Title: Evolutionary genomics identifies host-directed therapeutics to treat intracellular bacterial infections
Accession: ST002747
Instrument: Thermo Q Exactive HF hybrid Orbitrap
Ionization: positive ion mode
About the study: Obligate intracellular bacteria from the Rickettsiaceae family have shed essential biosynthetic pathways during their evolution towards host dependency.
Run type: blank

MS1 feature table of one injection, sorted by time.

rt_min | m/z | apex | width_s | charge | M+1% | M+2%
9.98 | 252.977 | 2.4e5 | 3 | - | - | -
9.98 | 363.015 | 2.0e5 | 2 | - | - | -
9.98 | 593.003 | 1.4e5 | 2 | - | - | -
9.98 | 368.264 | 6.6e4 | 30 | - | - | -
9.99 | 144.982 | 7.3e5 | 35 | 1 | 6 | 50
9.99 | 95.049 | 6.9e5 | 5 | - | - | -
9.99 | 119.069 | 4.5e5 | 111 | - | - | -
9.99 | 196.161 | 2.3e5 | 5 | - | - | -
9.99 | 98.984 | 1.7e5 | 37 | - | - | -
9.99 | 382.882 | 1.6e5 | 4 | - | - | -
9.99 | 367.971 | 1.2e5 | 3 | - | - | -
9.99 | 196.155 | 1.1e5 | 2 | - | - | -
9.99 | 398.900 | 8.2e4 | 3 | - | - | -
9.99 | 580.919 | 6.7e4 | 2 | - | - | -
10.00 | 172.088 | 5.4e5 | 4 | - | - | -
10.00 | 465.925 | 1.2e5 | 4 | - | - | -
10.00 | 391.958 | 8.4e4 | 4 | - | - | -
10.01 | 308.914 | 2.5e5 | 5 | - | - | -
10.01 | 349.941 | 9.9e4 | 5 | - | - | -
10.01 | 157.061 | 8.9e4 | 5 | - | - | -
10.01 | 368.941 | 7.3e4 | 4 | - | - | -
10.01 | 338.342 | 6.4e4 | 3 | - | - | -
10.01 | 214.112 | 1.1e5 | 7 | - | - | -
10.01 | 350.932 | 9.2e4 | 4 | - | - | -
10.01 | 313.870 | 7.8e4 | 3 | - | - | -
10.02 | 276.964 | 1.9e5 | 4 | - | - | -
10.02 | 396.914 | 7.5e4 | 3 | - | - | -
10.03 | 234.947 | 4.4e5 | 7 | - | - | -
10.03 | 202.997 | 3.9e5 | 5 | 1 | 14 | 16
10.03 | 196.178 | 3.0e5 | 5 | - | - | -
10.03 | 154.990 | 1.7e5 | 8 | - | - | -
10.03 | 261.908 | 1.0e5 | 6 | - | - | -
10.03 | 275.974 | 8.1e4 | 7 | - | - | -
10.03 | 132.102 | 8.3e5 | 8 | - | - | -
10.03 | 114.091 | 7.4e5 | 33 | - | - | -
10.03 | 152.036 | 2.4e5 | 5 | - | - | -
10.03 | 244.024 | 1.7e5 | 5 | - | - | -
10.03 | 221.008 | 1.4e5 | 4 | - | - | -
10.03 | 229.958 | 1.2e5 | 5 | - | - | -
10.03 | 192.062 | 1.1e5 | 6 | - | - | -
10.04 | 110.009 | 2.5e5 | 7 | - | - | -
10.04 | 169.046 | 1.5e5 | 7 | - | - | -
10.04 | 196.183 | 9.5e4 | 8 | - | - | -
10.04 | 155.030 | 7.2e4 | 6 | - | - | -
10.05 | 144.066 | 1.7e5 | 62 | - | - | -
10.05 | 123.040 | 1.1e5 | 6 | - | - | -
10.05 | 332.924 | 7.1e4 | 4 | - | - | -
10.05 | 265.016 | 7.0e4 | 4 | - | - | -
10.05 | 168.025 | 6.9e4 | 10 | - | - | -
10.05 | 316.977 | 6.4e4 | 4 | - | - | -
10.05 | 128.019 | 1.9e5 | 8 | - | - | -
10.05 | 164.920 | 6.6e4 | 12 | - | - | -
10.06 | 203.007 | 6.6e4 | 4 | - | - | -
10.07 | 98.984 | 1.7e5 | 5 | - | - | -
10.07 | 329.883 | 6.5e4 | 5 | - | - | -
10.07 | 231.103 | 7.9e4 | 10 | - | - | -
10.08 | 112.112 | 3.3e5 | 42 | - | - | -
10.08 | 296.965 | 1.1e5 | 5 | - | - | -
10.08 | 105.045 | 7.4e4 | 3 | - | - | -
10.09 | 255.939 | 8.0e4 | 10 | - | - | -
10.10 | 152.036 | 1.2e5 | 5 | - | - | -
10.10 | 196.155 | 1.0e5 | 5 | - | - | -
10.12 | 214.029 | 1.7e5 | 7 | - | - | -
10.12 | 110.009 | 1.6e5 | 6 | - | - | -
10.12 | 196.151 | 7.5e4 | 3 | - | - | -
10.12 | 77.039 | 5.1e5 | 44 | 1 | 8 | -
10.12 | 214.108 | 2.7e5 | 2 | - | - | -
10.12 | 214.146 | 2.6e5 | 3 | - | - | -
10.12 | 107.070 | 2.0e5 | 39 | - | - | -
10.12 | 214.067 | 1.8e5 | 5 | - | - | -
10.12 | 142.004 | 1.8e5 | 10 | - | - | -
10.12 | 196.218 | 6.9e4 | 12 | - | - | -
10.13 | 95.049 | 8.9e5 | 2 | - | - | -
10.13 | 214.149 | 2.5e5 | 6 | - | - | -
10.13 | 214.122 | 7.2e4 | 8 | - | - | -
10.14 | 213.212 | 8.9e4 | 5 | - | - | -
10.15 | 122.081 | 8.7e5 | 42 | - | - | -
10.19 | 214.030 | 1.9e5 | 3 | - | - | -
10.19 | 142.004 | 1.3e5 | 6 | - | - | -
10.19 | 142.948 | 8.9e4 | 13 | - | - | -
10.19 | 239.149 | 6.5e4 | 18 | - | - | -
10.19 | 84.044 | 2.6e5 | 30 | - | - | -
10.19 | 196.156 | 1.5e5 | 4 | - | - | -
10.20 | 214.080 | 7.0e5 | 24 | - | - | -
10.21 | 95.049 | 8.8e5 | 9 | - | - | -
10.21 | 105.045 | 8.9e4 | 3 | - | - | -
10.21 | 97.969 | 1.3e5 | 26 | - | - | -
10.21 | 90.977 | 1.0e5 | 10 | - | - | -
10.21 | 107.967 | 8.7e4 | 12 | - | - | -
10.23 | 214.116 | 1.0e5 | 4 | - | - | -
10.23 | 214.060 | 7.8e4 | 5 | - | - | -
10.23 | 139.963 | 7.6e4 | 16 | - | - | -
10.23 | 185.983 | 1.8e5 | 18 | - | - | -
10.24 | 86.096 | 4.2e5 | 43 | - | - | -
10.24 | 234.956 | 1.9e5 | 10 | - | - | -
10.24 | 172.956 | 1.9e5 | 10 | - | - | -
10.24 | 98.984 | 1.6e5 | 9 | - | - | -
10.24 | 328.915 | 1.5e5 | 10 | - | - | -
10.24 | 304.892 | 1.3e5 | 9 | - | - | -
10.24 | 197.168 | 1.0e5 | 8 | - | - | -
10.24 | 201.991 | 9.3e4 | 9 | - | - | -
10.24 | 310.222 | 7.3e4 | 49 | - | - | -
10.25 | 132.102 | 8.5e5 | 8 | - | - | -
10.25 | 93.074 | 7.5e5 | 14 | 1 | 6 | -
10.25 | 90.055 | 5.2e5 | 40 | - | - | -
10.25 | 141.113 | 7.7e4 | 8 | - | - | -
10.25 | 236.938 | 7.0e4 | 15 | - | - | -
10.25 | 174.953 | 6.6e4 | 5 | - | - | -
10.26 | 196.121 | 8.1e4 | 8 | - | - | -
10.26 | 209.946 | 2.0e5 | 10 | - | - | -
10.26 | 287.889 | 1.1e5 | 10 | - | - | -
10.26 | 244.191 | 6.5e4 | 11 | - | - | -
10.27 | 154.990 | 1.9e5 | 10 | - | - | -
10.27 | 355.876 | 8.6e4 | 8 | - | - | -
10.27 | 193.930 | 6.4e4 | 14 | - | - | -
10.28 | 199.975 | 1.7e5 | 10 | - | - | -
10.28 | 261.917 | 8.8e4 | 11 | - | - | -
10.28 | 128.951 | 7.3e4 | 20 | - | - | -
10.28 | 315.149 | 6.3e4 | 67 | - | - | -
10.28 | 125.986 | 1.2e6 | 3 | - | - | -
10.28 | 169.977 | 9.7e4 | 8 | - | - | -
10.30 | 196.220 | 9.5e4 | 13 | - | - | -
10.31 | 214.064 | 9.6e4 | 4 | - | - | -
10.31 | 105.045 | 8.7e4 | 6 | - | - | -
10.32 | 214.147 | 2.3e5 | 4 | - | - | -
10.33 | 231.130 | 7.7e4 | 3 | - | - | -
10.33 | 362.886 | 1.1e5 | 7 | - | - | -
10.34 | 64.016 | 5.5e5 | 13 | - | - | -
10.34 | 126.990 | 2.5e5 | 13 | - | - | -
10.34 | 184.003 | 1.9e5 | 22 | - | - | -
10.34 | 102.034 | 1.1e5 | 3 | - | - | -
10.34 | 139.018 | 8.2e4 | 4 | - | - | -
10.35 | 214.917 | 4.9e5 | 9 | - | - | -
10.35 | 185.023 | 7.3e5 | 12 | - | - | -
10.35 | 208.039 | 4.6e5 | 7 | 1 | 10 | -
10.35 | 403.912 | 1.3e5 | 9 | - | - | -
10.35 | 102.970 | 1.2e5 | 8 | - | - | -
10.35 | 359.903 | 1.1e5 | 7 | - | - | -
10.35 | 197.167 | 1.0e5 | 5 | - | - | -
10.35 | 129.981 | 9.2e4 | 9 | - | - | -
10.36 | 214.144 | 1.7e5 | 2 | - | - | -
10.36 | 297.974 | 6.8e4 | 6 | - | - | -
10.37 | 385.902 | 5.3e5 | 7 | - | - | -
10.37 | 214.033 | 2.4e5 | 8 | - | - | -
10.37 | 344.875 | 1.8e5 | 7 | - | - | -
10.37 | 231.103 | 8.0e4 | 5 | - | - | -
10.38 | 273.955 | 6.5e5 | 10 | - | - | -
10.38 | 107.070 | 1.8e5 | 2 | - | - | -
10.38 | 90.526 | 1.6e5 | 8 | - | - | -
10.38 | 474.833 | 1.5e5 | 7 | - | - | -
10.38 | 515.860 | 1.4e5 | 7 | - | - | -
10.38 | 102.034 | 1.3e5 | 5 | - | - | -
10.38 | 453.890 | 1.0e5 | 8 | - | - | -
10.38 | 412.863 | 8.8e4 | 8 | - | - | -
10.38 | 256.947 | 7.6e4 | 10 | - | - | -
10.38 | 375.874 | 7.0e4 | 9 | - | - | -
10.38 | 232.928 | 2.2e5 | 8 | - | - | -
10.38 | 184.058 | 1.5e5 | 35 | - | - | -
10.38 | 129.979 | 1.5e5 | 11 | - | - | -
10.39 | 72.081 | 4.7e5 | 32 | - | - | -
10.39 | 97.991 | 3.5e5 | 10 | - | - | -
10.39 | 401.874 | 2.5e5 | 13 | - | - | -
10.39 | 490.806 | 1.2e5 | 9 | - | - | -
10.39 | 259.937 | 7.9e4 | 8 | - | - | -
10.39 | 531.832 | 7.7e4 | 8 | - | - | -
10.39 | 225.029 | 6.6e4 | 7 | - | - | -
10.39 | 162.007 | 6.4e4 | 6 | - | - | -
10.40 | 171.006 | 1.8e5 | 9 | - | - | -
10.40 | 111.039 | 1.5e5 | 9 | - | - | -
10.40 | 300.915 | 1.4e5 | 12 | - | - | -
10.40 | 139.018 | 1.3e5 | 5 | - | - | -
10.40 | 110.060 | 1.2e5 | 48 | - | - | -
10.40 | 196.118 | 1.0e5 | 24 | - | - | -
10.40 | 61.076 | 9.5e4 | 11 | - | - | -
10.40 | 419.885 | 9.3e4 | 13 | - | - | -
10.40 | 143.082 | 6.6e4 | 14 | - | - | -
10.40 | 152.947 | 2.4e5 | 19 | - | - | -
10.40 | 323.931 | 2.3e5 | 10 | - | - | -
10.40 | 105.045 | 1.0e5 | 4 | - | - | -
10.41 | 132.102 | 8.9e5 | 23 | - | - | -
10.41 | 296.971 | 8.1e5 | 9 | - | - | -
10.41 | 426.929 | 1.8e5 | 7 | - | - | -
10.41 | 113.071 | 1.1e5 | 17 | - | - | -
10.41 | 313.961 | 9.4e4 | 13 | - | - | -
10.41 | 144.992 | 8.7e4 | 16 | - | - | -
10.41 | 372.872 | 8.1e4 | 10 | - | - | -
10.41 | 168.010 | 7.9e4 | 9 | - | - | -
10.41 | 142.976 | 7.0e4 | 11 | - | - | -
10.42 | 339.068 | 2.8e5 | 16 | - | - | -
10.42 | 101.079 | 1.7e5 | 24 | - | - | -
10.42 | 196.156 | 1.1e5 | 14 | - | - | -
10.42 | 169.009 | 1.0e5 | 8 | - | - | -
10.42 | 95.049 | 9.9e5 | 14 | - | - | -
10.42 | 282.905 | 3.2e5 | 12 | - | - | -
10.42 | 99.531 | 1.5e5 | 8 | - | - | -
10.42 | 230.890 | 9.1e4 | 19 | - | - | -
10.42 | 442.901 | 9.1e4 | 10 | - | - | -
10.42 | 169.122 | 6.7e4 | 46 | - | - | -
10.42 | 286.942 | 6.6e4 | 8 | - | - | -
10.43 | 214.067 | 1.3e5 | 5 | - | - | -
10.44 | 193.973 | 2.2e5 | 20 | - | - | -
10.44 | 218.984 | 1.2e5 | 9 | - | - | -
10.44 | 288.919 | 1.2e5 | 15 | - | - | -
10.44 | 186.019 | 1.1e5 | 17 | - | - | -
10.44 | 296.207 | 6.6e4 | 16 | - | - | -
10.45 | 428.835 | 7.2e4 | 15 | - | - | -
10.45 | 235.169 | 6.3e4 | 9 | - | - | -
10.46 | 93.074 | 7.6e5 | 20 | - | - | -
10.46 | 289.927 | 1.4e5 | 21 | - | - | -
10.46 | 139.018 | 1.1e5 | 2 | - | - | -
10.46 | 335.125 | 8.4e4 | 22 | - | - | -
10.47 | 271.916 | 5.8e5 | 23 | - | - | -
10.47 | 312.943 | 3.7e5 | 18 | - | - | -
10.47 | 214.150 | 1.8e5 | 7 | - | - | -
10.47 | 142.004 | 1.7e5 | 21 | - | - | -
10.47 | 214.112 | 1.4e5 | 15 | - | - | -
10.47 | 214.061 | 6.9e4 | 7 | - | - | -
10.47 | 177.958 | 6.5e4 | 22 | - | - | -
10.48 | 196.152 | 7.2e4 | 5 | - | - | -
10.49 | 116.071 | 5.9e5 | 11 | - | - | -
10.49 | 220.934 | 1.7e5 | 19 | - | - | -
10.49 | 350.892 | 1.0e5 | 16 | - | - | -
10.49 | 114.055 | 1.5e5 | 24 | - | - | -
10.50 | 158.096 | 6.7e4 | 32 | - | - | -
10.51 | 329.933 | 7.2e4 | 13 | - | - | -
10.51 | 196.187 | 7.1e4 | 9 | - | - | -
10.52 | 214.063 | 7.0e4 | 3 | - | - | -
10.52 | 95.049 | 1.1e6 | 2 | - | - | -
10.52 | 298.877 | 1.5e5 | 28 | - | - | -
10.53 | 98.984 | 1.8e5 | 16 | - | - | -
10.54 | 197.168 | 1.0e5 | 10 | - | - | -
10.54 | 366.865 | 8.5e4 | 9 | - | - | -
10.54 | 211.061 | 6.5e4 | 7 | - | - | -
10.54 | 196.161 | 2.3e5 | 4 | - | - | -
10.55 | 114.128 | 7.2e4 | 7 | - | - | -
10.56 | 252.181 | 6.4e4 | 12 | - | - | -
10.57 | 239.149 | 7.0e4 | 10 | - | - | -
10.58 | 302.915 | 7.7e4 | 27 | - | - | -
10.58 | 417.846 | 9.3e4 | 13 | - | - | -
10.59 | 196.161 | 1.8e5 | 2 | - | - | -
10.61 | 339.904 | 1.4e5 | 18 | - | - | -
10.61 | 142.086 | 6.4e4 | 35 | - | - | -
10.61 | 90.055 | 5.0e5 | 7 | - | - | -
10.61 | 96.044 | 1.8e5 | 45 | - | - | -
10.61 | 98.060 | 1.2e5 | 15 | - | - | -
10.62 | 190.979 | 1.9e5 | 25 | - | - | -
10.63 | 84.081 | 1.9e5 | 20 | - | - | -
10.63 | 312.238 | 6.6e4 | 4 | - | - | -
10.64 | 214.147 | 2.5e5 | 16 | - | - | -
10.64 | 196.220 | 8.5e4 | 18 | - | - | -
10.64 | 94.065 | 7.2e4 | 18 | - | - | -
10.64 | 214.058 | 6.3e4 | 6 | - | - | -
10.65 | 105.045 | 1.2e5 | 8 | - | - | -
10.65 | 149.953 | 1.1e5 | 18 | - | - | -
10.65 | 116.071 | 6.6e5 | 11 | - | - | -
10.65 | 77.039 | 4.7e5 | 29 | 1 | 9 | -
10.65 | 98.984 | 1.9e5 | 5 | - | - | -
10.65 | 142.004 | 1.6e5 | 7 | - | - | -
10.65 | 192.976 | 1.2e5 | 18 | - | - | -
10.65 | 196.183 | 1.1e5 | 14 | - | - | -
10.65 | 153.091 | 6.7e4 | 18 | - | - | -
10.65 | 392.287 | 6.4e4 | 8 | - | - | -
10.66 | 196.187 | 7.0e4 | 5 | - | - | -
10.67 | 93.074 | 6.4e5 | 5 | - | - | -
10.67 | 194.975 | 1.0e5 | 17 | - | - | -
10.67 | 214.070 | 2.4e5 | 18 | - | - | -
10.69 | 217.097 | 6.9e4 | 7 | - | - | -
10.70 | 74.060 | 5.2e5 | 50 | - | - | -
10.70 | 388.844 | 7.9e4 | 18 | - | - | -
10.70 | 151.950 | 6.3e4 | 25 | - | - | -
10.70 | 224.012 | 8.9e4 | 38 | - | - | -
10.70 | 315.149 | 6.6e4 | 14 | - | - | -
10.71 | 128.071 | 1.4e5 | 30 | - | - | -
10.72 | 214.972 | 9.8e4 | 5 | - | - | -
10.72 | 228.105 | 7.8e4 | 12 | - | - | -
10.72 | 89.060 | 1.5e5 | 74 | - | - | -
10.72 | 131.930 | 6.5e4 | 4 | - | - | -
10.74 | 105.045 | 1.0e5 | 5 | - | - | -
10.74 | 109.101 | 6.6e4 | 19 | - | - | -
10.74 | 232.114 | 9.2e4 | 7 | - | - | -
10.76 | 214.119 | 8.0e4 | 2 | - | - | -
10.76 | 213.077 | 6.5e4 | 8 | - | - | -
10.77 | 74.060 | 5.8e5 | 8 | 1 | 5 | -
10.77 | 120.056 | 1.5e5 | 72 | - | - | -
10.77 | 146.060 | 7.1e4 | 17 | - | - | -
10.77 | 168.920 | 6.6e4 | 12 | - | - | -
10.78 | 196.161 | 2.8e5 | 3 | - | - | -
10.79 | 112.076 | 1.1e5 | 26 | - | - | -
10.79 | 318.886 | 6.9e4 | 7 | - | - | -
10.79 | 174.953 | 6.7e4 | 15 | - | - | -
10.80 | 197.168 | 1.5e5 | 10 | - | - | -
10.80 | 214.057 | 6.5e4 | 8 | - | - | -
10.81 | 90.055 | 5.3e5 | 15 | - | - | -
10.81 | 210.170 | 9.5e4 | 46 | - | - | -
10.81 | 296.206 | 7.6e4 | 7 | - | - | -
10.81 | 261.917 | 7.4e4 | 6 | - | - | -
10.81 | 251.047 | 7.4e4 | 29 | - | - | -
10.82 | 77.039 | 4.9e5 | 13 | - | - | -
10.82 | 214.032 | 2.8e5 | 17 | - | - | -
10.82 | 142.004 | 1.5e5 | 7 | - | - | -
10.82 | 105.045 | 9.8e4 | 2 | - | - | -
10.82 | 231.103 | 9.1e4 | 5 | - | - | -
10.82 | 233.122 | 8.5e4 | 27 | - | - | -
10.83 | 214.066 | 1.7e5 | 11 | - | - | -
10.83 | 196.187 | 6.7e4 | 12 | - | - | -
10.83 | 199.169 | 6.5e4 | 60 | - | - | -
10.84 | 214.144 | 1.8e5 | 4 | - | - | -
10.84 | 128.071 | 1.6e5 | 6 | - | - | -
10.85 | 214.099 | 7.3e5 | 37 | - | - | -
10.85 | 98.984 | 1.8e5 | 18 | - | - | -
10.85 | 196.183 | 9.6e4 | 17 | - | - | -
10.86 | 214.112 | 1.5e5 | 15 | - | - | -
10.86 | 236.938 | 6.8e4 | 21 | - | - | -
10.86 | 228.232 | 1.0e5 | 32 | - | - | -
10.86 | 196.119 | 1.0e5 | 24 | - | - | -
10.87 | 186.149 | 7.1e4 | 73 | - | - | -
10.88 | 90.977 | 7.9e4 | 38 | - | - | -
10.88 | 196.220 | 9.0e4 | 19 | - | - | -
10.89 | 125.071 | 3.7e5 | 52 | - | - | -
10.89 | 214.148 | 2.7e5 | 8 | - | - | -
10.90 | 123.080 | 7.3e4 | 21 | - | - | -
10.90 | 168.920 | 6.5e4 | 29 | - | - | -
10.91 | 132.102 | 9.1e5 | 20 | - | - | -
10.91 | 196.180 | 2.4e5 | 76 | - | - | -
10.91 | 124.039 | 1.6e5 | 32 | - | - | -
10.91 | 231.130 | 1.0e5 | 10 | - | - | -
10.92 | 214.116 | 1.0e5 | 13 | - | - | -
10.92 | 174.953 | 6.5e4 | 18 | - | - | -
10.92 | 214.063 | 1.2e5 | 6 | - | - | -
10.93 | 136.062 | 1.9e5 | 3 | - | - | -
10.94 | 274.122 | 6.8e4 | 7 | - | - | -
10.95 | 318.887 | 6.6e4 | 11 | - | - | -
10.95 | 420.332 | 6.6e4 | 66 | - | - | -
10.95 | 181.163 | 6.4e4 | 12 | - | - | -
10.96 | 536.165 | 7.9e4 | 9 | - | - | -
10.97 | 251.000 | 7.5e4 | 32 | - | - | -
10.97 | 153.091 | 6.8e4 | 20 | - | - | -
10.99 | 142.004 | 1.4e5 | 2 | - | - | -
10.99 | 239.128 | 7.5e4 | 8 | - | - | -
10.99 | 214.031 | 2.7e5 | 8 | - | - | -
11.00 | 212.165 | 7.2e4 | 8 | - | - | -
11.01 | 217.098 | 6.7e4 | 5 | - | - | -
11.01 | 124.097 | 6.5e4 | 8 | - | - | -
11.02 | 214.058 | 7.9e4 | 6 | - | - | -
11.02 | 74.060 | 6.9e5 | 11 | - | - | -
11.02 | 97.040 | 1.4e5 | 54 | - | - | -
11.02 | 196.155 | 1.4e5 | 7 | - | - | -
11.04 | 93.074 | 6.8e5 | 24 | - | - | -
11.04 | 234.956 | 1.3e5 | 29 | - | - | -
11.04 | 359.819 | 6.5e4 | 2 | - | - | -
11.05 | 233.122 | 7.7e4 | 5 | - | - | -
11.05 | 214.053 | 7.7e4 | 4 | - | - | -
11.05 | 274.122 | 6.6e4 | 7 | - | - | -
11.06 | 315.149 | 7.7e4 | 13 | - | - | -
11.06 | 152.082 | 7.1e4 | 35 | - | - | -
11.06 | 296.207 | 6.3e4 | 14 | - | - | -
11.06 | 136.062 | 1.8e5 | 10 | - | - | -
11.07 | 214.035 | 2.3e5 | 3 | - | - | -
11.08 | 196.179 | 2.4e5 | 15 | - | - | -
11.08 | 128.071 | 1.9e5 | 18 | - | - | -
11.08 | 110.060 | 1.9e5 | 31 | - | - | -
11.08 | 214.116 | 1.0e5 | 6 | - | - | -
11.08 | 420.318 | 9.7e4 | 32 | - | - | -
11.08 | 231.130 | 9.5e4 | 3 | - | - | -
11.09 | 139.963 | 1.3e5 | 30 | - | - | -
11.10 | 214.145 | 2.9e5 | 14 | - | - | -
11.11 | 126.055 | 3.3e5 | 50 | - | - | -
11.11 | 74.060 | 6.7e5 | 2 | - | - | -
11.11 | 90.055 | 5.1e5 | 15 | - | - | -
11.11 | 62.060 | 1.1e5 | 22 | - | - | -
11.11 | 214.063 | 1.0e5 | 5 | - | - | -
11.12 | 105.045 | 1.4e5 | 11 | - | - | -
11.12 | 314.850 | 9.0e4 | 15 | - | - | -
11.13 | 111.055 | 2.3e5 | 60 | - | - | -
11.13 | 214.060 | 8.0e4 | 7 | - | - | -
11.13 | 196.117 | 7.8e4 | 3 | - | - | -
11.13 | 213.077 | 6.3e4 | 12 | - | - | -
11.14 | 132.102 | 8.3e5 | 7 | - | - | -
11.14 | 214.148 | 2.9e5 | 11 | - | - | -
11.14 | 105.045 | 1.5e5 | 4 | - | - | -
11.14 | 236.938 | 8.5e4 | 32 | - | - | -
11.15 | 234.134 | 1.1e5 | 53 | - | - | -
11.15 | 214.112 | 1.7e5 | 5 | - | - | -
11.15 | 217.097 | 8.3e4 | 10 | - | - | -
11.16 | 93.074 | 6.8e5 | 2 | - | - | -
11.17 | 74.060 | 7.4e5 | 4 | - | - | -
11.17 | 197.168 | 8.2e4 | 5 | - | - | -
11.20 | 113.964 | 5.5e5 | 38 | - | - | -
11.20 | 196.183 | 1.0e5 | 12 | - | - | -
11.20 | 312.238 | 6.4e4 | 2 | - | - | -
11.20 | 214.180 | 7.2e4 | 2 | - | - | -
11.20 | 239.128 | 6.4e4 | 10 | - | - | -
11.20 | 295.211 | 6.3e4 | 10 | - | - | -
11.21 | 132.102 | 9.5e5 | 7 | - | - | -
11.21 | 86.096 | 5.0e5 | 50 | - | - | -
11.21 | 196.119 | 9.8e4 | 2 | - | - | -
11.21 | 200.192 | 6.4e4 | 4 | - | - | -
11.22 | 114.091 | 9.2e5 | 39 | - | - | -
11.22 | 74.060 | 7.8e5 | 3 | - | - | -
11.22 | 116.071 | 6.9e5 | 55 | - | - | -
